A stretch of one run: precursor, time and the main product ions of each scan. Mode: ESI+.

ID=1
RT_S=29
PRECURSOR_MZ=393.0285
110.9729 ... 9; 128.9834 ... 3; 138.9682 ... 16; 146.9948 ... 2; 156.9783 ... 100; 157.9813 ... 5
174.9887 ... 85; 175.9929 ... 4; 192.9995 ... 47; 194.0024 ... 2; 211.0097 ... 5; 256.9944 ... 3
275.0045 ... 15; 293.0157 ... 4
//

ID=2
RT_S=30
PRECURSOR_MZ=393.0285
110.9732 ... 8; 128.9840 ... 5; 138.9675 ... 19; 156.9783 ... 100; 157.9805 ... 5; 174.9886 ... 90
175.9915 ... 4; 192.9992 ... 50; 194.0028 ... 3; 211.0102 ... 6; 256.9951 ... 2; 275.0053 ... 13
293.0160 ... 5
//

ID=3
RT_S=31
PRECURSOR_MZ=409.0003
143.9510 ... 4; 144.9561 ... 41; 145.9627 ... 8; 154.9506 ... 9; 161.9584 ... 4; 162.9664 ... 33
163.9713 ... 4; 170.9570 ... 5; 172.9501 ... 100; 173.9525 ... 4; 180.9750 ... 5; 188.9640 ... 4
189.9562 ... 5; 190.9608 ... 85; 191.9625 ... 8; 207.9632 ... 8; 208.9716 ... 14; 228.9756 ... 11
246.9859 ... 4; 272.9675 ... 19; 290.9772 ... 21; 308.9866 ... 9
//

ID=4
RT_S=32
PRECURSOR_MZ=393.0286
110.9732 ... 7; 128.9835 ... 6; 138.9679 ... 14; 156.9780 ... 100; 157.9821 ... 4; 174.9889 ... 86
175.9901 ... 5; 176.9883 ... 2; 192.9989 ... 43; 211.0096 ... 9; 256.9932 ... 3; 275.0041 ... 13
293.0152 ... 5
//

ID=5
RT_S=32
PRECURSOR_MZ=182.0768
65.0384 ... 5; 77.0374 ... 14; 91.0525 ... 100; 92.0561 ... 4; 95.0473 ... 37; 97.9663 ... 4
105.0427 ... 11; 107.0469 ... 32; 117.0554 ... 4; 119.0472 ... 22; 123.0416 ... 8; 136.0742 ... 7
//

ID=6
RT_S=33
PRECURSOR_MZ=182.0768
55.9343 ... 6; 56.9413 ... 4; 65.0378 ... 5; 72.9354 ... 5; 77.0374 ... 16; 91.0522 ... 100
92.0548 ... 7; 94.0398 ... 5; 95.0472 ... 28; 97.9666 ... 3; 105.0426 ... 10; 107.0475 ... 22
108.0514 ... 3; 117.0542 ... 4; 119.0474 ... 22; 123.0413 ... 9; 136.0732 ... 11
//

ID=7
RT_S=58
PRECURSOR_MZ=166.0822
77.0371 ... 51; 79.0526 ... 9; 84.9586 ... 6; 91.0530 ... 30; 93.0681 ... 5; 95.0474 ... 12
102.0436 ... 5; 103.0523 ... 100; 104.0551 ... 9; 105.0426 ... 24; 118.0624 ... 4; 119.0697 ... 3
120.0787 ... 43; 121.0807 ... 3
//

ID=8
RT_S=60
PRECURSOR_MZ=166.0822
77.0369 ... 40; 78.0400 ... 4; 79.0528 ... 9; 84.9582 ... 3; 91.0523 ... 24; 93.0681 ... 6
95.0472 ... 14; 102.0455 ... 5; 103.0520 ... 100; 104.0557 ... 7; 105.0427 ... 21; 118.0615 ... 5
119.0707 ... 3; 120.0781 ... 36
//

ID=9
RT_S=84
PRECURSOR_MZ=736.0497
115.0323 ... 19; 116.0343 ... 7; 339.9295 ... 6; 622.0367 ... 9; 644.0118 ... 100; 645.0189 ... 14
//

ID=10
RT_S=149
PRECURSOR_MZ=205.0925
91.0527 ... 34; 92.0550 ... 4; 103.0546 ... 6; 115.0517 ... 59; 116.0576 ... 12; 117.0547 ... 33
118.0634 ... 100; 119.0658 ... 13; 130.0618 ... 31; 132.0769 ... 21; 142.0637 ... 31; 143.0699 ... 49
144.0775 ... 12; 146.0573 ... 24; 159.0897 ... 7; 170.0562 ... 11
//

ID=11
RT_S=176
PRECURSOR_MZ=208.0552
79.0530 ... 4; 84.9577 ... 10; 89.0386 ... 18; 91.0519 ... 6; 92.0489 ... 16; 105.0437 ... 4
106.0616 ... 7; 107.0477 ... 5; 116.0469 ... 93; 117.0526 ... 6; 133.0498 ... 5; 134.0577 ... 57
140.9577 ... 4; 144.0414 ... 100; 145.0456 ... 11; 148.0402 ... 15; 162.0527 ... 84; 163.0560 ... 11
202.1427 ... 3
//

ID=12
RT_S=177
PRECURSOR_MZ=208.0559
84.9591 ... 3; 89.0365 ... 17; 90.0393 ... 2; 91.0518 ... 7; 92.0472 ... 19; 106.0618 ... 5
107.0465 ... 10; 116.0471 ... 98; 117.0292 ... 2; 117.0523 ... 7; 133.0504 ... 5; 134.0577 ... 40
135.0627 ... 3; 144.0421 ... 88; 145.0455 ... 7; 148.0361 ... 14; 162.0523 ... 100; 163.0541 ... 6
176.9790 ... 3
//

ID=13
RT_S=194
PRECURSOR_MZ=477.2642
70.0640 ... 4; 72.0798 ... 32; 73.0832 ... 4; 114.0544 ... 4; 116.0682 ... 54; 117.0712 ... 5
119.0470 ... 5; 129.1001 ... 4; 136.0736 ... 100; 137.0746 ... 11; 171.1460 ... 57; 172.1515 ... 4
199.1419 ... 27; 200.1460 ... 4; 264.1410 ... 5; 279.1328 ... 20; 281.1419 ... 3; 289.1870 ... 4
369.2455 ... 4
//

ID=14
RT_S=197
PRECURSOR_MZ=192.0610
77.0379 ... 5; 91.0527 ... 20; 104.0475 ... 13; 105.0403 ... 2; 117.0558 ... 8; 118.0620 ... 9
128.0468 ... 100; 129.0477 ... 18; 132.0422 ... 23; 133.0473 ... 3; 146.0576 ... 53; 147.0591 ... 3
//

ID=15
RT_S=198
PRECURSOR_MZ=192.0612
77.0384 ... 3; 91.0521 ... 18; 95.0477 ... 4; 101.0364 ... 7; 104.0474 ... 5; 105.0322 ... 2
117.0548 ... 3; 118.0619 ... 5; 119.0470 ... 3; 128.0470 ... 100; 129.0460 ... 9; 130.0419 ... 3
132.0421 ... 21; 146.0576 ... 54; 147.0638 ... 3
//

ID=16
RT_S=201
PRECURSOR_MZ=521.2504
277.8827 ... 3; 392.9631 ... 3; 521.2563 ... 100
//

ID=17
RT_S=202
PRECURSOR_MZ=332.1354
136.0529 ... 11; 163.0392 ... 7; 175.0669 ... 6; 189.0428 ... 15; 189.0775 ... 8; 191.0588 ... 11
198.0613 ... 6; 203.0604 ... 26; 204.0669 ... 42; 205.0744 ... 28; 216.0636 ... 7; 229.0733 ... 6
231.0535 ... 26; 231.0897 ... 21; 232.0993 ... 7; 245.1057 ... 100; 246.1095 ... 15; 268.1408 ... 15
288.1491 ... 51; 289.1426 ... 8; 314.1265 ... 30; 332.1358 ... 26
//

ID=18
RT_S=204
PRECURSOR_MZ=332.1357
135.0464 ... 6; 189.0453 ... 9; 191.0589 ... 10; 201.0815 ... 6; 202.0633 ... 7; 203.0602 ... 33
204.0658 ... 43; 205.0732 ... 28; 216.0707 ... 8; 217.0762 ... 7; 217.1167 ... 5; 219.0808 ... 6
231.0527 ... 45; 231.0952 ... 14; 232.0583 ... 6; 245.1056 ... 100; 246.1110 ... 15; 268.1417 ... 8
271.0860 ... 6; 288.1459 ... 33; 314.1278 ... 21; 332.1392 ... 22
//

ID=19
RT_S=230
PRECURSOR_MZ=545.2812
73.0289 ... 5; 408.8895 ... 7; 451.4741 ... 5; 542.2740 ... 13; 542.7741 ... 6; 543.2703 ... 9
545.2884 ... 100
//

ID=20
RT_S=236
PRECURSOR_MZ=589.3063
87.0429 ... 6; 212.0556 ... 5; 418.4274 ... 6; 450.9753 ... 7; 460.0225 ... 7; 533.0686 ... 5
586.0526 ... 7; 586.3071 ... 31; 586.7950 ... 7; 587.2475 ... 6; 587.3046 ... 7; 589.3100 ... 100
//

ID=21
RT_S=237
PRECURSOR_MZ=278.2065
58.0652 ... 15; 81.0694 ... 9; 84.9574 ... 7; 91.0532 ... 19; 92.0549 ... 4; 117.0707 ... 5
119.0573 ... 5; 121.0622 ... 100; 122.0688 ... 6; 129.0626 ... 5; 132.0566 ... 8; 135.0748 ... 8
147.0778 ... 56; 148.0806 ... 6; 158.0705 ... 13; 159.0792 ... 16; 173.0954 ... 8; 174.1008 ... 6
177.1126 ... 6; 183.1128 ... 5; 203.9375 ... 6; 215.1378 ... 9
//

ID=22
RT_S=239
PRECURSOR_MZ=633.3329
133.0806 ... 4; 215.1369 ... 4; 367.1732 ... 5; 369.0962 ... 4; 404.2567 ... 4; 424.3044 ... 4
487.9907 ... 4; 565.8351 ... 4; 600.6407 ... 5; 630.3279 ... 13; 630.8237 ... 10; 633.3389 ... 100
//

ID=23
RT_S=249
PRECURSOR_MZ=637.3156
130.9991 ... 2; 137.0607 ... 2; 213.1564 ... 3; 227.1722 ... 2; 271.1496 ... 3; 343.1628 ... 39
344.1718 ... 100; 345.1723 ... 18; 396.2270 ... 2; 468.2482 ... 4; 469.2578 ... 24; 470.2607 ... 11
512.2319 ... 16; 513.2410 ... 3; 514.2657 ... 3; 635.3061 ... 3; 637.3213 ... 45
//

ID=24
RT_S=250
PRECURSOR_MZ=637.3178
126.0888 ... 2; 180.0979 ... 2; 343.1629 ... 33; 344.1707 ... 100; 345.1750 ... 27; 346.1777 ... 4
468.2504 ... 3; 469.2562 ... 21; 470.2563 ... 12; 512.2385 ... 20; 513.2440 ... 5; 637.3229 ... 39
//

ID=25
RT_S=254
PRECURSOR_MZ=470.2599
110.0696 ... 10; 166.0837 ... 15; 178.0807 ... 8; 344.1734 ... 21; 345.1780 ... 100; 346.1840 ... 15
369.0695 ... 10; 374.0619 ... 5; 405.0766 ... 6; 429.0862 ... 15; 435.1237 ... 6; 447.0959 ... 42
448.0998 ... 11; 452.2733 ... 6; 468.3054 ... 13; 470.2624 ... 22
//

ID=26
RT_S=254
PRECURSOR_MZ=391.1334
84.9566 ... 3; 210.8896 ... 3; 211.0710 ... 3; 228.0816 ... 4; 239.0696 ... 9; 240.0762 ... 3
253.0791 ... 7; 271.0954 ... 53; 272.0990 ... 5; 273.1041 ... 5; 281.0792 ... 39; 282.0801 ... 16
283.0995 ... 5; 285.1115 ... 7; 295.0977 ... 6; 298.0823 ... 14; 299.0893 ... 5; 313.1045 ... 100
314.1097 ... 20; 315.1126 ... 3; 355.1140 ... 18; 356.1189 ... 3
//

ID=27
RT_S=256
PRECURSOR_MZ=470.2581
83.0840 ... 4; 110.0688 ... 8; 126.0883 ... 8; 166.0854 ... 7; 180.1001 ... 7; 194.0793 ... 5
214.1402 ... 3; 285.1518 ... 3; 308.0957 ... 5; 343.0425 ... 4; 344.1703 ... 3; 345.1795 ... 100
346.1854 ... 24; 347.1752 ... 4; 357.0647 ... 3; 398.9484 ... 4; 429.0863 ... 7; 447.0898 ... 9
448.0946 ... 4; 468.3025 ... 4; 470.2641 ... 30
//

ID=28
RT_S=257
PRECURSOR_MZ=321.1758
79.0537 ... 5; 83.0836 ... 32; 93.0560 ... 5; 105.0692 ... 5; 108.0782 ... 100; 122.0934 ... 5
123.0844 ... 5; 126.0888 ... 27; 134.0947 ... 4; 136.0729 ... 95; 137.0773 ... 11; 148.0734 ... 6
149.0067 ... 4; 150.0895 ... 58; 151.0949 ... 8; 166.0784 ... 4; 168.0969 ... 34; 178.0838 ... 26
188.1432 ... 6; 196.0937 ... 11; 233.1585 ... 7; 250.8919 ... 4
//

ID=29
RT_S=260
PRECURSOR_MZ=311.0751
92.0476 ... 45; 93.0561 ... 6; 108.0414 ... 49; 109.0477 ... 4; 110.0588 ... 5; 111.0179 ... 4
124.0506 ... 4; 127.0479 ... 4; 139.0365 ... 6; 141.0490 ... 6; 154.0591 ... 16; 155.0692 ... 8
156.0087 ... 33; 156.0739 ... 100; 157.0111 ... 4; 157.0786 ... 6; 160.9225 ... 4; 173.0548 ... 24
218.0205 ... 6; 230.0788 ... 8; 245.0984 ... 4; 260.9327 ... 4
//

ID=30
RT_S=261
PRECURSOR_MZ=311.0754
65.0377 ... 9; 80.0484 ... 4; 92.0478 ... 61; 93.0514 ... 5; 99.0556 ... 2; 108.0424 ... 82
109.0448 ... 8; 124.0473 ... 5; 125.0554 ... 8; 127.0479 ... 7; 141.0523 ... 9; 154.0577 ... 18
155.0654 ... 5; 156.0090 ... 28; 156.0741 ... 100; 157.0767 ... 7; 173.0557 ... 17; 174.0593 ... 2
218.0210 ... 5; 230.0764 ... 5; 245.1001 ... 6; 311.0789 ... 3
//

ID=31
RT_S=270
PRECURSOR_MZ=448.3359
95.0834 ... 3; 100.0741 ... 2; 110.0569 ... 2; 128.0680 ... 25; 140.1026 ... 4; 156.1020 ... 2
161.1306 ... 6; 255.2081 ... 9; 256.2154 ... 2; 273.2175 ... 2; 430.3305 ... 100; 431.3351 ... 39
432.3356 ... 6
//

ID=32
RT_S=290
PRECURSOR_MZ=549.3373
89.0569 ... 2; 293.1520 ... 2; 299.1734 ... 56; 300.1806 ... 100; 301.1232 ... 3; 301.1834 ... 19
302.1804 ... 3; 406.2447 ... 2; 422.2415 ... 2; 423.9702 ... 2; 424.0188 ... 2; 424.2587 ... 17
425.2635 ... 26; 426.2660 ... 11; 427.2668 ... 2; 549.3387 ... 39
//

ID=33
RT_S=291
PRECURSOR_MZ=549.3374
73.0298 ... 3; 178.0955 ... 4; 241.1573 ... 3; 299.1747 ... 30; 300.1816 ... 100; 301.1871 ... 20
341.0476 ... 4; 424.2558 ... 15; 425.2638 ... 19; 426.2743 ... 8; 549.3379 ... 25
//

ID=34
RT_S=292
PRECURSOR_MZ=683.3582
126.0885 ... 10; 176.1070 ... 3; 178.0828 ... 3; 180.0958 ... 4; 194.1159 ... 26; 195.1156 ... 3
204.0995 ... 13; 220.0958 ... 12; 248.0871 ... 3; 266.0997 ... 100; 267.1015 ... 10; 268.1061 ... 2
293.1830 ... 8; 303.1664 ... 39; 304.1708 ... 8; 319.1986 ... 22; 320.2002 ... 6; 329.1849 ... 5
345.1761 ... 3; 391.1806 ... 19; 392.1856 ... 4; 595.3453 ... 5
//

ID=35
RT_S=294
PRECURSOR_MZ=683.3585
126.0867 ... 11; 168.1008 ... 7; 176.1040 ... 5; 194.1154 ... 39; 195.1159 ... 6; 204.0980 ... 18
220.0941 ... 6; 222.1109 ... 6; 248.0894 ... 7; 255.1287 ... 4; 266.1004 ... 100; 267.1018 ... 14
293.1841 ... 9; 303.1671 ... 43; 304.1745 ... 11; 319.2010 ... 17; 329.1777 ... 4; 345.1735 ... 4
389.1623 ... 4; 391.1810 ... 25; 392.1854 ... 4; 595.3511 ... 4
//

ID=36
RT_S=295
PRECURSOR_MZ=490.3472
95.0478 ... 5; 100.0736 ... 5; 121.0626 ... 12; 145.0962 ... 4; 147.1149 ... 11; 159.1144 ... 5
161.0901 ... 7; 161.1297 ... 17; 162.1314 ... 4; 165.0910 ... 11; 178.1175 ... 5; 255.2084 ... 28
273.2199 ... 67; 274.2217 ... 17; 383.2914 ... 29; 384.2948 ... 9; 412.3198 ... 34; 413.3225 ... 7
430.3303 ... 100; 431.3329 ... 37; 472.3430 ... 7; 490.3496 ... 31
//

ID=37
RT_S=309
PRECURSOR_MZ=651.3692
150.0873 ... 7; 234.1147 ... 8; 276.1806 ... 6; 343.1653 ... 6; 365.1789 ... 7; 383.1966 ... 20
401.2050 ... 14; 466.2625 ... 33; 466.8320 ... 7; 467.2734 ... 8; 468.2485 ... 10; 490.2676 ... 8
508.2829 ... 37; 509.2866 ... 12; 524.2721 ... 20; 524.9701 ... 6; 526.2889 ... 100; 527.2944 ... 23
528.2957 ... 9; 609.3497 ... 8; 649.3526 ... 6; 651.3738 ... 54
//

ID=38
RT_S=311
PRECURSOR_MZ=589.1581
527.1869 ... 4; 530.1518 ... 10; 589.1625 ... 100
//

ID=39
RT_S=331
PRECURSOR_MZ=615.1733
99.9855 ... 6; 148.0761 ... 6; 149.0133 ... 7; 156.0121 ... 6; 615.1795 ... 100
//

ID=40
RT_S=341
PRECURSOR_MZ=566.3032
466.9138 ... 4; 548.3000 ... 19; 550.3003 ... 3; 566.3102 ... 100
//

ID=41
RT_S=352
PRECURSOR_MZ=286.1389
103.0517 ... 8; 105.0306 ... 3; 112.0731 ... 5; 115.0524 ... 100; 116.0557 ... 9; 117.0705 ... 3
131.0471 ... 3; 134.0926 ... 4; 135.0418 ... 59; 136.0439 ... 5; 143.0462 ... 72; 144.0514 ... 4
151.0956 ... 8; 155.0597 ... 5; 159.0405 ... 9; 171.0412 ... 41; 172.0457 ... 4; 173.0580 ... 7
174.0579 ... 3; 201.0517 ... 94; 202.0565 ... 7; 286.1418 ... 7
//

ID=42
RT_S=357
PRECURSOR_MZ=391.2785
105.0673 ... 17; 107.0832 ... 24; 119.0827 ... 26; 121.0985 ... 22; 133.0976 ... 24; 145.0991 ... 91
146.1036 ... 17; 147.1150 ... 36; 149.1293 ... 39; 159.1134 ... 27; 161.1312 ... 18; 173.1297 ... 17
187.1467 ... 17; 199.1447 ... 47; 201.1607 ... 25; 213.1630 ... 32; 215.1773 ... 36; 227.1756 ... 26
309.2547 ... 100; 310.2578 ... 23; 337.2496 ... 17; 355.2616 ... 40
//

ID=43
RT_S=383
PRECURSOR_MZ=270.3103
102.1250 ... 18; 114.9186 ... 5; 184.2045 ... 5; 186.2190 ... 68; 260.9228 ... 4; 270.3132 ... 100
//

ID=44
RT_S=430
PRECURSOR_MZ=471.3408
119.0863 ... 46; 163.1440 ... 34; 189.1619 ... 54; 235.1688 ... 54; 317.2082 ... 100; 359.0908 ... 36
//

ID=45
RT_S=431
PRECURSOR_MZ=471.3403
95.0853 ... 7; 107.0846 ... 10; 119.0811 ... 8; 123.1163 ... 5; 133.1015 ... 7; 135.1156 ... 19
149.0927 ... 7; 149.1279 ... 5; 175.1452 ... 12; 176.1474 ... 8; 177.1599 ... 9; 189.1642 ... 18
191.1795 ... 6; 217.1601 ... 9; 235.1659 ... 23; 245.1483 ... 8; 245.1889 ... 7; 271.2023 ... 13
317.2130 ... 17; 318.2150 ... 7; 407.3282 ... 7; 471.3451 ... 100
//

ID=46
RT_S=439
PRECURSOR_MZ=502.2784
397.2417 ... 32; 398.2415 ... 8; 415.2508 ... 53; 416.2550 ... 17; 417.2543 ... 7; 433.2613 ... 65
434.2615 ... 21; 435.2625 ... 3; 451.2697 ... 100; 452.2755 ... 26; 470.2879 ... 3; 499.3730 ... 2
//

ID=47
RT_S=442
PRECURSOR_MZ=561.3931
136.9175 ... 5; 288.9203 ... 7; 561.3973 ... 100
//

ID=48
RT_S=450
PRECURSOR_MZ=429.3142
321.2083 ... 31; 322.2149 ... 9; 325.2028 ... 6; 333.1592 ... 5; 339.2197 ... 100; 340.2216 ... 33
341.2142 ... 6; 343.2182 ... 15; 357.2290 ... 57; 358.2310 ... 23; 377.2478 ... 5
//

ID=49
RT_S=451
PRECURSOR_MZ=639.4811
321.2099 ... 16; 339.2180 ... 72; 340.2243 ... 13; 341.2198 ... 2; 357.2301 ... 100; 358.2308 ... 23
359.2314 ... 5; 375.2400 ... 38; 376.2418 ... 6; 483.1670 ... 2; 639.4877 ... 26
//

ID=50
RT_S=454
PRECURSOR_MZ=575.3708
206.9333 ... 5; 279.2271 ... 5; 517.3848 ... 13; 575.3752 ... 100
//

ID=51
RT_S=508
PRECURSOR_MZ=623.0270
186.9623 ... 5; 269.9328 ... 5; 331.9506 ... 8; 333.9478 ... 4; 351.9576 ... 8; 353.9521 ... 7
393.9688 ... 18; 413.9747 ... 6; 415.9741 ... 8; 455.9857 ... 21; 457.9829 ... 6; 475.9959 ... 19
477.9904 ... 23; 478.9894 ... 6; 540.0048 ... 90; 541.0114 ... 12; 558.0167 ... 30; 623.0320 ... 100
//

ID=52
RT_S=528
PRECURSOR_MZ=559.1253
186.8843 ... 4; 226.8689 ... 5; 300.0650 ... 5; 355.0648 ... 4; 357.0737 ... 4; 559.1295 ... 100
//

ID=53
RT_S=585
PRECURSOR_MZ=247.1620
66.0338 ... 9; 76.9295 ... 3; 83.0569 ... 4; 107.0585 ... 12; 124.0848 ... 100; 125.0892 ... 5
148.0838 ... 24; 165.1163 ... 3
//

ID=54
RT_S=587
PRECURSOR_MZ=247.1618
66.0332 ... 5; 83.0596 ... 9; 107.0592 ... 17; 124.0845 ... 100; 125.0878 ... 14; 148.0840 ... 15
165.1090 ... 6; 194.8686 ... 4
//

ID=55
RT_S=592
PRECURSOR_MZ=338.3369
67.0534 ... 19; 69.0688 ... 85; 71.0849 ... 19; 79.0528 ... 31; 81.0682 ... 41; 83.0842 ... 100
86.0581 ... 18; 93.0681 ... 63; 95.0838 ... 57; 97.0631 ... 52; 97.0993 ... 70; 100.0739 ... 51
107.0834 ... 55; 109.0989 ... 35; 111.0777 ... 32; 111.1135 ... 16; 114.0885 ... 35; 121.0991 ... 40
125.0936 ... 18; 135.1147 ... 54; 149.1297 ... 29; 163.1451 ... 15
//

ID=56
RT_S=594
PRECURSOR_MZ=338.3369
67.0533 ... 15; 69.0691 ... 91; 71.0847 ... 23; 79.0526 ... 33; 81.0687 ... 56; 83.0841 ... 100
86.0583 ... 26; 93.0682 ... 56; 95.0837 ... 62; 97.0629 ... 58; 97.0994 ... 65; 100.0737 ... 39
107.0833 ... 39; 109.0992 ... 38; 111.0782 ... 38; 111.1148 ... 18; 114.0889 ... 38; 121.0989 ... 43
125.0939 ... 19; 135.1145 ... 45; 139.1095 ... 18; 149.1301 ... 26
//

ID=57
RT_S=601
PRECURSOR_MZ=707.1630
148.9821 ... 1; 149.0453 ... 1; 182.0856 ... 1; 284.8096 ... 2; 285.0049 ... 1; 355.0673 ... 1
356.0699 ... 3; 357.0724 ... 3; 359.0244 ... 3; 361.0227 ... 1; 431.1065 ... 1; 689.9214 ... 2
707.1683 ... 100
//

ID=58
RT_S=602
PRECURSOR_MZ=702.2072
73.0441 ... 17; 119.0834 ... 15; 207.0269 ... 18; 223.0643 ... 57; 225.0415 ... 24; 225.0571 ... 29
267.9947 ... 22; 281.0545 ... 30; 299.0565 ... 74; 300.0569 ... 32; 355.0673 ... 100; 356.0701 ... 66
357.0652 ... 23; 358.0641 ... 17; 359.0273 ... 63; 360.0253 ... 20; 371.0985 ... 87; 373.1028 ... 29
429.0858 ... 52; 430.0998 ... 16; 431.0843 ... 19; 445.1243 ... 21
//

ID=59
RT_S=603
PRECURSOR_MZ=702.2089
80.9472 ... 11; 149.0432 ... 12; 167.0592 ... 10; 223.0608 ... 25; 225.0440 ... 9; 267.0053 ... 10
281.0488 ... 18; 282.0462 ... 8; 299.0597 ... 45; 307.1492 ... 9; 341.0091 ... 12; 355.0673 ... 100
356.0716 ... 28; 357.0646 ... 17; 359.0308 ... 28; 371.1049 ... 17; 373.0905 ... 8; 429.0854 ... 18
430.0837 ... 10; 503.1139 ... 8
//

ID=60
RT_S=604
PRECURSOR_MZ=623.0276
289.9403 ... 4; 290.9246 ... 4; 331.9504 ... 7; 351.9609 ... 4; 393.9718 ... 16; 413.9769 ... 6
415.9682 ... 12; 455.9854 ... 15; 457.9903 ... 4; 475.9966 ... 16; 477.9876 ... 28; 478.9838 ... 5
540.0032 ... 82; 541.0089 ... 6; 558.0187 ... 23; 602.0118 ... 4; 623.0312 ... 100
//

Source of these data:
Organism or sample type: Homo sapiens
Instrument: maXis
Preparation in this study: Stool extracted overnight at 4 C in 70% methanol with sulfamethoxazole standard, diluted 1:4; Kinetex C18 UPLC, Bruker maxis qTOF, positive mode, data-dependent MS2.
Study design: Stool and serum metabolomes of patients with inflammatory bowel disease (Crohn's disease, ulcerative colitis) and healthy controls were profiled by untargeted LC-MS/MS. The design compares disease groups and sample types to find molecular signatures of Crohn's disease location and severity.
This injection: clinical group: ulcerative colitis; material: feces
Title: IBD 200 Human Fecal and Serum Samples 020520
